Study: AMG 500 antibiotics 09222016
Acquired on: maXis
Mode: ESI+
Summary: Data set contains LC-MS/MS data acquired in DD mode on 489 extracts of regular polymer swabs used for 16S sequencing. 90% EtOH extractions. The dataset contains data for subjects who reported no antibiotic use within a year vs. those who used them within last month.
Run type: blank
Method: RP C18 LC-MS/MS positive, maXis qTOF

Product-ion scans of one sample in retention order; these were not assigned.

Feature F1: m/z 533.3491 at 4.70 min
M/Z: 149.1343 283.1757 292.2366 347.2188 365.1603 365.8081 366.1660 404.2318 493.2704 533.3491
Height: 3 6 3 2 55 2 14 2 2 100

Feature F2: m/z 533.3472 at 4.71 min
M/Z: 119.0839 176.1042 205.0247 295.9888 324.6714 365.1590 366.1649 367.1566 531.3687 533.3478
Height: 3 2 3 3 3 43 9 3 5 100

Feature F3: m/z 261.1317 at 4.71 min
M/Z: 95.0853 105.0344 210.9405 222.1307 223.0281 226.9015 254.8440 255.8800 259.1139 261.1292
Height: 5 5 6 7 7 5 5 6 5 100

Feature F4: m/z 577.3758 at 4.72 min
M/Z: 109.1023 133.0853 347.0905 409.1224 409.1870 410.1962 411.1802 575.3164 575.4124 577.3771
Height: 4 5 7 3 51 7 4 6 7 100

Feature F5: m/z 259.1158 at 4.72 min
M/Z: 87.0362 115.9516 117.9582 131.9792 141.1252 151.9873 177.9567 185.1380 233.0427 259.1155
Height: 5 6 8 5 5 5 5 5 5 100

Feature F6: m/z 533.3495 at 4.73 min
M/Z: 119.0855 174.9933 177.1099 209.1190 365.1606 366.1652 367.1657 531.3177 531.3798 533.3484
Height: 3 3 5 3 53 11 5 3 4 100

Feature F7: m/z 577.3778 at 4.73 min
M/Z: 89.0598 201.1160 327.2049 363.1475 371.6659 409.1880 410.1931 575.3068 575.4227 577.3773
Height: 5 4 5 4 4 50 11 6 6 100

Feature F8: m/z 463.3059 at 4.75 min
M/Z: 107.0880 161.0697 175.1497 218.0560 278.8155 337.1598 338.1660 377.1969 461.2936 463.3038
Height: 2 2 2 2 2 3 2 2 4 100

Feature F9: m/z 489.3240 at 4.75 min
M/Z: 149.1351 261.0894 261.1281 321.1349 322.1402 388.7008 427.2845 439.2574 487.3237 489.3231
Height: 4 6 5 44 13 4 4 4 10 100

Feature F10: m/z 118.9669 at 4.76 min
M/Z: 76.9339 85.0081 91.0617 94.9427 107.9730 114.9573 116.9743 117.1434 118.9693
Height: 41 49 62 100 76 33 73 38 41

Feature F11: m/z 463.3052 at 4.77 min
M/Z: 95.0867 98.0353 119.0865 150.1336 211.1180 245.2309 427.2164 441.7119 461.2619 463.3029
Height: 3 2 3 2 3 2 2 2 2 100

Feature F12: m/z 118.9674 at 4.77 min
M/Z: 76.9322 90.9452 94.9435 104.9405 112.9560 118.9674
Height: 47 42 38 32 12 100

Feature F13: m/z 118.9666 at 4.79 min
M/Z: 74.9366 76.9321 85.9438 94.9443 112.9547
Height: 39 100 36 73 19

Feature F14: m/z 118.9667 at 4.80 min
M/Z: 76.9323 95.0214 98.0118 107.9467 112.9582 115.9631
Height: 100 24 34 29 86 25

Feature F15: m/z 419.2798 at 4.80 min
M/Z: 137.1382 142.0633 207.0879 214.1101 229.0195 283.2679 298.0769 372.2045 375.1231 419.2765
Height: 4 4 4 4 4 4 5 4 4 100

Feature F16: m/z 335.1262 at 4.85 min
M/Z: 121.1031 130.9547 138.9889 200.0309 237.1402 256.0921 291.8629 309.1277 333.1545 335.1250
Height: 21 22 18 23 19 21 18 20 39 100

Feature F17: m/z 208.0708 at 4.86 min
M/Z: 89.0558 90.9491 113.9674 131.9750 166.0996 166.9807 180.9563 184.9881 194.9765 198.9813
Height: 26 26 45 43 29 100 35 81 28 28

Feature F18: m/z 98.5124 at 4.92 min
M/Z: 87.0045 95.0124 96.0097
Height: 61 7 100

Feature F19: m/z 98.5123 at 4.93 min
M/Z: 86.0084 87.0042 90.9464 95.0122 96.0093 97.0105
Height: 4 58 6 6 100 12

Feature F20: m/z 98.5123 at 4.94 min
M/Z: 87.0047 95.0116 96.0090 97.0122
Height: 46 6 100 4

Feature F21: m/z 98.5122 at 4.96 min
M/Z: 86.0057 87.0044 95.0120 96.0095 97.0104
Height: 7 51 6 100 7

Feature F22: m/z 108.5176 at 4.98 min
M/Z: 86.0079 87.0056 90.9486 94.0504 95.0133 95.9967 96.0103 96.1247 99.0130 104.0160
Height: 49 100 13 8 60 19 63 5 17 16

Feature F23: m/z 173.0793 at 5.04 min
M/Z: 90.9023 91.9065 118.9412 125.9661 137.8275 138.9468 149.9403 160.9690 167.9510 173.0798
Height: 33 12 9 14 11 14 92 10 67 100

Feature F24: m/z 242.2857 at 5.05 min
M/Z: 114.0975 116.9726 117.0962 131.9739 134.9728 189.1654 197.9647 208.8787 209.8865 242.2893
Height: 7 7 9 13 6 9 9 8 6 100

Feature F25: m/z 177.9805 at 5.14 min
M/Z: 91.0527 118.9492 119.0508 120.0536 145.0162 146.9700 150.9633 153.9336 153.9843 171.9493
Height: 60 60 100 67 75 60 67 58 56 60

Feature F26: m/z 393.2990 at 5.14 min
M/Z: 106.9800 149.0275 165.0023 195.1249 204.9391 347.1904 350.8612 371.1857 391.7156 393.2994
Height: 8 19 8 12 8 7 10 9 10 100

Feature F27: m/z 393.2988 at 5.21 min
M/Z: 89.0585 134.1094 149.0251 167.0346 195.1257 278.8150 329.1452 367.2002 377.3274 393.2976
Height: 15 9 92 10 9 9 9 14 10 100

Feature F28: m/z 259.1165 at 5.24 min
M/Z: 81.0712 83.0860 96.0848 174.9778 219.1463 236.8857 241.2797 249.9374 251.0595 259.1162
Height: 12 9 10 8 9 7 16 8 9 100

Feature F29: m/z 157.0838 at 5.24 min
M/Z: 74.9365 113.9621 115.9591 133.9762 135.9673 139.9202 153.8496 154.9699
Height: 11 12 15 100 8 17 10 5

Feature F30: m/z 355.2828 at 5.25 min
M/Z: 77.0046 103.0601 121.0631 154.1583 184.0725 218.9991 234.8224 313.2910 353.1672 355.2839
Height: 16 8 9 8 11 8 10 10 11 100

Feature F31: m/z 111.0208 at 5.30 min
M/Z: 87.0044 96.0101 97.0094 99.0119 105.0119 106.0166
Height: 43 100 10 8 6 9

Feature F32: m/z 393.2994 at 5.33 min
M/Z: 89.0616 149.0211 152.0728 195.1239 220.0406 257.8648 347.1869 367.2061 371.2053 393.3016
Height: 10 50 8 8 8 8 17 7 9 100

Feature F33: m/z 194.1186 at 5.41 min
M/Z: 108.0557 108.9601 109.9524 125.9621 127.9420 131.0011 135.0454 148.9870 154.1125 194.1192
Height: 21 11 18 17 16 14 53 15 13 100

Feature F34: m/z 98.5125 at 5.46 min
M/Z: 86.0078 87.0044 88.0072 95.0126 96.0091
Height: 9 62 6 14 100

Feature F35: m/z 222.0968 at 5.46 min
M/Z: 114.9878 123.9934 131.9732 155.0217 166.9476 169.0429 171.0145 177.0428 177.9671 184.9540
Height: 55 55 82 57 40 72 100 53 46 46

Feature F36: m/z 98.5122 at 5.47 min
M/Z: 87.0038 90.9458 95.0106 96.0096
Height: 81 6 15 100

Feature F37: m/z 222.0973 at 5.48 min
M/Z: 90.9452 113.9642 118.9970 131.9759 133.0019 153.0070 155.0173 160.0221 166.9471 171.0126
Height: 25 42 20 38 20 20 35 24 19 100

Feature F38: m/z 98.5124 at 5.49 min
M/Z: 86.0075 87.0042 87.0880 96.0091
Height: 13 53 4 100

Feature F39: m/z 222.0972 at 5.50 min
M/Z: 113.9640 116.9737 119.0004 134.9945 135.0422 140.9947 155.0234 169.0432 171.0150 186.9360
Height: 44 32 28 24 46 31 33 50 100 41

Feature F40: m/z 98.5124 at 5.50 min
M/Z: 77.9972 87.0048 87.0672 90.9476 95.0107 96.0095 97.0103
Height: 4 90 5 8 21 100 17

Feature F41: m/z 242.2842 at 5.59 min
M/Z: 83.0880 117.9608 125.0975 159.9720 160.9918 176.9591 183.9180 183.9551 231.9010 236.8792
Height: 63 52 66 100 66 73 71 52 68 46

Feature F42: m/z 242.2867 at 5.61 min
M/Z: 147.0826 148.9782 155.9640 162.9911 165.0664 219.9806 226.9002 236.8816 239.9339 242.2862
Height: 9 8 9 9 10 8 17 9 9 100

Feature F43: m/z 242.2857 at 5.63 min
M/Z: 90.9508 131.1065 133.9748 142.9626 155.9773 178.9639 198.0244 201.9819 231.9054 242.2880
Height: 16 12 13 13 12 13 11 13 18 100

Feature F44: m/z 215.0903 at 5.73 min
M/Z: 124.9981 149.9397 151.9389 164.9076 170.9915 190.9649 207.8734 215.0892
Height: 7 12 10 5 5 8 4 100

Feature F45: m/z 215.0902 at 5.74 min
M/Z: 95.0872 108.0646 149.0122 149.9404 158.0289 172.9732 212.1443 215.0896
Height: 5 4 4 6 3 3 4 100

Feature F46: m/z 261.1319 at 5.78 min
M/Z: 133.9778 174.0880 208.8848 224.8796 231.8984 233.9072 236.8826 249.9113 259.1130 261.1319
Height: 4 3 7 4 4 4 10 6 4 100

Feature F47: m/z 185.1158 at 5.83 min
M/Z: 116.9721 117.9780 128.9485 132.9662 143.9745 159.9735 161.9688 177.9526 179.9899 185.1183
Height: 19 44 16 14 15 13 15 14 26 100

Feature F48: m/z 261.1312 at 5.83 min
M/Z: 119.0844 123.0065 185.9113 190.0368 208.8924 224.8892 231.9036 249.9239 259.1117 261.1313
Height: 6 9 5 7 11 7 7 5 6 100

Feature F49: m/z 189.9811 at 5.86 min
M/Z: 95.0831 100.9418 118.9386 121.9668 123.9666 136.0795 144.9793 145.9609 173.0847 184.9573
Height: 13 13 13 100 12 15 19 10 14 10

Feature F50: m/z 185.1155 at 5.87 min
M/Z: 81.0640 114.9539 115.9484 116.9732 117.9801 161.9320 161.9684 179.9639 181.9553 185.1158
Height: 17 18 22 34 100 18 56 21 27 91

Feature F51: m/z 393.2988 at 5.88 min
M/Z: 111.9696 149.0224 150.0260 154.0631 180.9979 181.1777 232.8290 269.1129 391.3184 393.2954
Height: 8 75 11 9 8 8 9 11 10 100

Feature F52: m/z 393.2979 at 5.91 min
M/Z: 88.9525 138.9832 149.0229 227.2084 235.2440 240.0337 275.9952 282.8613 391.2403 393.2976
Height: 10 9 62 13 10 13 14 10 14 100

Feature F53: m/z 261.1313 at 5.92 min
M/Z: 112.0021 141.9731 199.0937 199.1750 207.9490 226.8926 227.8897 233.9050 259.1117 261.1327
Height: 14 10 11 14 10 17 11 12 35 100

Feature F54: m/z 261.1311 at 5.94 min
M/Z: 89.0602 110.9687 115.9624 208.8886 216.8558 226.8862 230.1383 247.8904 249.9102 261.1301
Height: 8 8 10 10 7 9 9 7 7 100

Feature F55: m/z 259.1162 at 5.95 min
M/Z: 117.9588 127.9813 147.0641 174.0930 187.1819 189.8631 201.8665 206.8810 226.8948 259.1144
Height: 8 7 8 6 8 7 5 6 16 100

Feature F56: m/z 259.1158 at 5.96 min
M/Z: 89.0766 135.9727 140.1154 151.9781 163.1490 166.9572 209.8952 224.8956 235.8955 259.1167
Height: 6 4 5 4 9 6 4 6 5 100

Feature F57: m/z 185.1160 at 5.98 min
M/Z: 113.9622 117.9801 125.9717 132.9656 133.9731 138.9676 160.9567 160.9788 161.9668 185.1146
Height: 12 23 9 11 10 10 9 12 25 100

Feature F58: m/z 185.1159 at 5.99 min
M/Z: 115.9654 116.9703 117.9800 135.9933 143.9652 161.9501 161.9675 174.0648 179.9864 185.1145
Height: 13 24 18 11 17 15 12 21 45 100

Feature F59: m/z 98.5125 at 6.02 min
M/Z: 78.0033 86.0080 87.0045 88.9550 90.9480 95.0133 96.0097
Height: 7 7 63 8 5 5 100

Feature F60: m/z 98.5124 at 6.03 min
M/Z: 74.9374 87.0042 90.9482 95.0099 96.0095
Height: 10 79 5 5 100

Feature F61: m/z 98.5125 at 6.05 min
M/Z: 87.0036 90.9478 95.0115 96.0100 97.0113
Height: 52 14 24 100 9

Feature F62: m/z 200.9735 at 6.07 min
M/Z: 95.0856 96.9379 130.9462 134.9685 155.9762 159.9490 178.9715 179.9536 188.0631 200.9731
Height: 12 11 12 11 16 17 13 11 11 100

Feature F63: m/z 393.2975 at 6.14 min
M/Z: 82.0751 149.0251 150.0328 167.0323 251.8649 279.1593 364.1992 365.2067 391.3939 393.2959
Height: 19 100 14 17 16 13 16 17 14 90

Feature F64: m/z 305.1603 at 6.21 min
M/Z: 303.1414 305.1578
Height: 74 100

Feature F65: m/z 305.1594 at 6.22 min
M/Z: 132.0821 175.1230 178.0373 235.0593 240.1694 240.8915 282.0442 287.1673 303.1596 305.1588
Height: 12 9 12 10 13 10 9 13 19 100

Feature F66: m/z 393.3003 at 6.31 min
M/Z: 86.0977 121.0280 131.9743 149.0222 167.0411 170.9283 204.0800 373.3194 376.1975 393.2966
Height: 13 10 11 39 12 10 10 10 12 100

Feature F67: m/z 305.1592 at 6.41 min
M/Z: 79.0509 89.0586 113.0595 215.9926 225.1971 227.8777 258.8874 303.1096 303.1393 305.1572
Height: 9 8 8 7 13 9 9 14 35 100

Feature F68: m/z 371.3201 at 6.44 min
M/Z: 83.0483 96.9890 101.0619 111.0453 129.0522 147.0665 148.0678 223.0285 241.1763 242.1945
Height: 29 16 50 15 54 100 30 13 14 17

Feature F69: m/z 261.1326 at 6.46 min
M/Z: 107.0495 144.0777 231.8962 236.8727 254.8853 259.1152 259.1357 261.1320
Height: 7 7 6 7 4 3 8 100

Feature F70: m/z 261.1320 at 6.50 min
M/Z: 131.9775 159.1162 212.1931 222.8902 226.8904 227.8895 230.9963 231.9012 259.1270 261.1312
Height: 3 4 3 2 4 3 2 2 9 100

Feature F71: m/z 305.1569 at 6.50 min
M/Z: 119.0864 135.0769 216.8727 270.8035 282.8998 303.1469 303.3046
Height: 24 21 15 23 31 100 24

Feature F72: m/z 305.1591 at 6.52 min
M/Z: 83.0885 96.0863 228.8779 232.8864 240.1578 255.8622 287.2421 287.8053 303.1437
Height: 31 11 18 15 20 12 15 12 100

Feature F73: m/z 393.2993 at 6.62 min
M/Z: 86.0757 113.1325 140.0458 149.0246 150.0265 163.1219 167.0320 246.8908 381.8866 393.2997
Height: 5 7 5 100 11 5 15 4 4 34

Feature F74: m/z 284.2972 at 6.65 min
M/Z: 81.0716 83.0866 102.0896 133.0853 149.1381 208.8820 212.1182 226.8875 247.2386 284.2954
Height: 12 10 12 21 21 11 16 10 11 100

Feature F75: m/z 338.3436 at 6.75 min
M/Z: 97.0643 97.1003 111.0782 111.1185 170.1535 303.3045 304.3122 321.3191 322.3202 338.3442
Height: 12 23 17 22 20 19 21 35 20 100

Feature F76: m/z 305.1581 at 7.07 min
M/Z: 155.1430 199.1711 221.2283 230.2047 290.1476 303.1407 305.1588
Height: 9 8 10 11 11 49 100

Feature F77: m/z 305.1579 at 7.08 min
M/Z: 109.1006 122.0626 131.0830 151.9259 154.0649 172.0224 202.8919 241.8853 303.1401 305.1577
Height: 7 7 9 14 8 12 6 9 66 100

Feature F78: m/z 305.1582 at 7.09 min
M/Z: 202.0886 212.2361 219.0922 227.1641 303.0913 303.1458 305.1607
Height: 14 9 15 11 8 52 100

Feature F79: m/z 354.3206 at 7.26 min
M/Z: 79.0193 98.9844 107.0529 127.0917 131.0844 135.0805 231.2195 237.2668 331.3032 332.3058
Height: 18 12 23 23 15 13 16 17 100 16

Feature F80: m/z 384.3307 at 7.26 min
M/Z: 92.0516 142.1225 338.3486 344.8395 356.0851 365.1702 366.3760 367.2704 382.6742 384.3322
Height: 5 3 6 3 3 2 5 3 5 100

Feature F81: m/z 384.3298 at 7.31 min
M/Z: 82.0758 91.0552 91.0789 101.0368 109.0315 145.1060 157.0852 205.2003 320.8126 384.3302
Height: 4 4 4 4 4 4 4 4 4 100

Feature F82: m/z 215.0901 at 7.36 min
M/Z: 155.1490 197.0293 215.0894
Height: 11 6 100

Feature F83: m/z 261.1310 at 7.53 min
M/Z: 112.8430 144.9720 150.1155 159.1174 221.8966 259.1138 261.1334
Height: 5 8 10 7 4 12 100

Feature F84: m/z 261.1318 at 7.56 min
M/Z: 184.1710 236.8791 241.8846 259.1007 259.1198 261.1313
Height: 5 5 3 3 5 100

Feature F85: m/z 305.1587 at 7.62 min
M/Z: 113.0641 199.1672 231.0821 240.1523 248.1446 263.0870 276.1489 303.0510 303.1415 305.1584
Height: 13 15 9 12 12 12 10 13 43 100

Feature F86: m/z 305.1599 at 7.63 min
M/Z: 112.0746 121.9658 133.9580 167.0939 232.8811 237.1551 247.1388 303.1064 303.1409 305.1575
Height: 9 5 9 5 5 7 6 5 26 100

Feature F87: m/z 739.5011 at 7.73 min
M/Z: 197.0109 198.9922 213.0062 214.9881 229.0017 247.0123 307.2121 433.2990 434.3003 435.3022
Height: 26 15 23 14 24 19 26 100 33 15

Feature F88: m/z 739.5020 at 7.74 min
M/Z: 194.9966 197.0130 198.9910 213.0060 214.9875 229.0008 240.9820 247.0137 433.2987 434.3008
Height: 9 24 14 16 12 38 12 17 100 27

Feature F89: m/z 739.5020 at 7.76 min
M/Z: 197.0129 198.9918 213.0071 214.9863 229.0036 247.0112 307.2130 433.3008 434.2994 435.2986
Height: 18 21 22 18 28 24 18 100 36 14

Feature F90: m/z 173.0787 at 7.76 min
M/Z: 149.9604 173.0796
Height: 14 100

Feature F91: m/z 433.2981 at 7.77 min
M/Z: 98.9837 167.0702 197.0120 213.0080 214.9886 229.0026 247.0145 267.0921 431.3571 433.3011
Height: 24 19 19 20 21 41 25 15 22 100

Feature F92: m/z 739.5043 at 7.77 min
M/Z: 197.0127 213.0071 214.9854 229.0012 247.0117 267.0920 433.2978 434.2995 435.2979 577.3994
Height: 19 16 17 21 14 11 100 22 11 9

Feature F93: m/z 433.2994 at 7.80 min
M/Z: 98.9850 197.0131 213.0077 214.9852 217.0026 229.0013 247.0150 281.1061 431.3536 433.3003
Height: 13 29 36 15 14 26 23 16 21 100

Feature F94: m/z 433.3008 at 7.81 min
M/Z: 98.9836 167.0714 169.0366 197.0128 198.9939 213.0077 229.0045 247.0135 431.3513 433.2990
Height: 27 43 29 48 29 70 43 36 31 100

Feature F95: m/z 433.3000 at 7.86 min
M/Z: 167.0687 197.0127 198.9929 213.0055 229.0035 232.9999 247.0131 281.1064 431.3559 433.2997
Height: 20 37 30 56 56 27 43 23 31 100

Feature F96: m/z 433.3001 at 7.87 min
M/Z: 197.0130 198.9909 213.0086 214.9873 229.0015 247.0127 267.0898 281.1061 431.3498 433.2988
Height: 29 16 25 19 33 23 15 22 23 100

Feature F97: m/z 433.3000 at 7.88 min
M/Z: 197.0123 213.0072 214.9875 229.0028 231.0174 232.9964 247.0143 281.1060 431.3522 433.2988
Height: 30 34 16 32 11 14 15 19 15 100

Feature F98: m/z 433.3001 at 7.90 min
M/Z: 167.0709 197.0131 213.0091 214.9856 229.0017 232.9964 247.0115 281.1045 431.3531 433.2991
Height: 16 29 25 17 29 12 28 27 16 100

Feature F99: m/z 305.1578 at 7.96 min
M/Z: 87.0959 97.1023 109.1006 113.0572 121.9675 133.1027 179.0310 220.8710 303.1433 305.1558
Height: 11 11 13 16 10 13 10 14 39 100

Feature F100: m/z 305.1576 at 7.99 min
M/Z: 113.0912 126.9437 137.0960 147.1111 201.1369 257.1980 260.2308 303.1037 303.1456 305.1561
Height: 7 5 7 6 10 8 7 10 66 100

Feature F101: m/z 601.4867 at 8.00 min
M/Z: 197.0084 198.0144 198.9880 213.0096 214.9864 217.0051 229.0031 231.0194 247.0127 601.4879
Height: 13 9 16 34 15 11 41 11 42 100

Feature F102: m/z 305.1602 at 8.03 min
M/Z: 93.0609 128.0656 144.9799 163.1474 289.1197 302.3328 303.1013 303.1415
Height: 7 10 4 10 10 6 11 100

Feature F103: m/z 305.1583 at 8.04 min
M/Z: 131.0611 155.1137 179.1446 201.1638 253.8733 289.1088 295.7917 303.1468 303.3152 305.1572
Height: 7 8 8 6 6 6 10 48 7 100

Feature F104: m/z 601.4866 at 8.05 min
M/Z: 197.0114 213.0067 214.9839 215.0162 229.0030 231.0147 247.0122 281.1110 599.4390 601.4863
Height: 22 25 18 5 20 12 16 8 7 100

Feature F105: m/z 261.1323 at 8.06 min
M/Z: 148.8538 159.1122 213.2401 219.1455 247.0049 259.1194 259.1540 261.1298
Height: 7 7 4 5 4 10 3 100

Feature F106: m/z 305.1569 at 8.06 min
M/Z: 97.1033 120.0532 121.9674 133.0664 153.0704 154.9697 199.1491 303.1454 303.2357 305.1554
Height: 8 12 8 8 10 7 7 80 11 100

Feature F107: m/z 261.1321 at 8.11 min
M/Z: 99.0818 111.0780 194.0459 259.1128 261.1342
Height: 7 5 6 12 100

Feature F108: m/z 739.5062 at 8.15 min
M/Z: 197.0122 213.0069 214.9872 229.0019 247.0128 307.2110 433.2983 434.2998 435.2996 577.3990
Height: 14 16 11 14 10 15 100 36 13 12

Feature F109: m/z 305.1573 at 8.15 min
M/Z: 95.0859 148.1088 151.0751 159.1184 226.8533 253.1516 262.0909 266.2693 303.1441 305.1568
Height: 13 9 8 11 13 9 14 12 100 99

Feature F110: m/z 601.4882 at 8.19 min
M/Z: 194.9990 197.0124 198.9926 213.0087 214.9873 217.0010 229.0028 232.9979 247.0125 601.4865
Height: 14 52 26 30 28 21 39 22 27 100

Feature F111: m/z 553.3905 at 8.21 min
M/Z: 263.1961 282.2742 313.1834 314.1864 550.6304 551.3070 551.3537 551.5016 551.6332 553.3907
Height: 3 4 32 6 8 3 3 2 8 100

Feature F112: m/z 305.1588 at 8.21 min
M/Z: 133.0862 198.8782 250.8970 265.0516 270.2202 289.1049 303.1380 305.1614
Height: 12 10 10 9 17 15 36 100

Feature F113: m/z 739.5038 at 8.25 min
M/Z: 197.0117 198.9924 213.0070 214.9877 229.0017 247.0126 307.2130 433.2988 434.3013 435.2972
Height: 13 11 19 11 17 11 22 100 47 13

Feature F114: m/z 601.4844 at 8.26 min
M/Z: 194.9968 197.0145 198.9926 213.0068 214.9866 229.0027 231.0166 232.9979 247.0123 601.4884
Height: 17 27 21 41 15 31 9 26 23 100

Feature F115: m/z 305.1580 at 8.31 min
M/Z: 87.0467 123.9653 156.1705 216.8969 223.9571 267.2688 289.1321 303.1049 303.1413 305.1570
Height: 11 7 13 7 12 14 6 9 64 100

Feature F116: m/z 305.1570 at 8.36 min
M/Z: 167.1172 179.1518 197.0820 247.0627 258.9029 303.1430 303.1833 303.3131 305.1563
Height: 13 4 10 10 9 78 8 8 100

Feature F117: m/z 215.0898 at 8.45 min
M/Z: 109.0242 130.0601 152.1532 172.1275 173.1562 198.1823 215.0895
Height: 8 4 5 4 5 11 100

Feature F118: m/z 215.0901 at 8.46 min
M/Z: 121.0326 139.9749 179.1078 181.1818 196.1220 197.1390 215.0891
Height: 2 2 3 1 2 2 100
